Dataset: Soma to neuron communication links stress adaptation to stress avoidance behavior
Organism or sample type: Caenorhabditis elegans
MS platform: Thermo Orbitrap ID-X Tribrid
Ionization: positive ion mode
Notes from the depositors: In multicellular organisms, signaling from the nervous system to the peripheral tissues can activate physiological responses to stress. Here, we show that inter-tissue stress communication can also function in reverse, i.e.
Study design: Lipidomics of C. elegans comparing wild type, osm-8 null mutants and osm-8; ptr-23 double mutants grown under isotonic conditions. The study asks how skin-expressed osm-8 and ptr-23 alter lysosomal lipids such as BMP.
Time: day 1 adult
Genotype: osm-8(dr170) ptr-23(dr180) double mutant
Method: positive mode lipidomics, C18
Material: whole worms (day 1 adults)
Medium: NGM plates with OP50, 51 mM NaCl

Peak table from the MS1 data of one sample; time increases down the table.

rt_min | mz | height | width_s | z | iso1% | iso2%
21.74 | 988.9616 | 3.4e5 | 8 | 1 | 68 | -
21.74 | 965.8509 | 3.1e5 | 11 | 1 | 65 | -
21.74 | 1038.9401 | 1.7e5 | 12 | 1 | 59 | -
21.74 | 909.8246 | 1.7e5 | 6 | - | - | -
21.74 | 1181.0624 | 1.7e5 | 8 | 1 | 80 | 39
21.74 | 371.3156 | 1.6e5 | 303 | - | - | -
21.74 | 663.4533 | 1.6e5 | 306 | - | - | -
21.77 | 1000.9265 | 1.6e6 | 9 | 1 | 82 | -
21.77 | 392.2875 | 1.6e6 | 301 | - | - | -
21.77 | 1044.9888 | 9.1e5 | 12 | 1 | 73 | -
21.77 | 288.2533 | 8.1e5 | 299 | - | - | -
21.77 | 1059.0046 | 5.3e5 | 11 | 1 | 65 | -
21.77 | 464.3734 | 4.9e5 | 288 | - | - | -
21.77 | 256.2635 | 4.7e5 | 265 | 1 | 19 | -
21.77 | 284.2948 | 2.8e5 | 166 | 1 | 18 | -
21.77 | 1026.9417 | 2.0e5 | 15 | 1 | 90 | -
21.77 | 834.8275 | 1.6e5 | 5 | - | - | -
21.77 | 924.8835 | 1.5e5 | 17 | 1 | 31 | -
21.79 | 279.1591 | 8.2e5 | 301 | - | - | -
21.79 | 979.8663 | 2.8e5 | 8 | 1 | 77 | 21
21.82 | 893.8727 | 6.0e5 | 6 | 1 | 33 | -
21.82 | 920.8956 | 3.4e5 | 8 | 1 | 53 | -
21.82 | 946.9150 | 2.6e5 | 9 | 1 | 61 | -
21.84 | 1263.1872 | 1.3e6 | 6 | 1 | 96 | 48
21.84 | 1014.9422 | 8.3e5 | 11 | 1 | 88 | -
21.84 | 991.9454 | 8.2e5 | 18 | - | - | -
21.84 | 1033.9895 | 2.3e5 | 21 | 1 | 44 | -
21.84 | 1040.9575 | 2.1e5 | 8 | 1 | 68 | -
21.87 | 1048.0074 | 1.5e5 | 9 | 1 | 43 | -
21.89 | 263.2693 | 2.7e5 | 308 | - | - | -
21.89 | 1209.0942 | 2.1e5 | 9 | 1 | 63 | 34
21.89 | 993.8823 | 1.9e5 | 9 | 1 | 68 | -
21.94 | 1028.9579 | 6.4e5 | 14 | 1 | 76 | -
21.94 | 1239.0987 | 3.6e5 | 6 | 1 | 93 | 41
21.94 | 1073.0209 | 2.6e5 | 9 | 1 | 68 | -
21.94 | 1007.8978 | 2.2e5 | 6 | 1 | 66 | -
21.94 | 1087.0365 | 1.5e5 | 10 | 1 | 92 | -
21.97 | 1253.1144 | 2.3e5 | 6 | 1 | 99 | 38
21.99 | 1016.9579 | 1.8e6 | 15 | 1 | 70 | -
21.99 | 1042.9736 | 5.7e5 | 6 | 1 | 75 | -
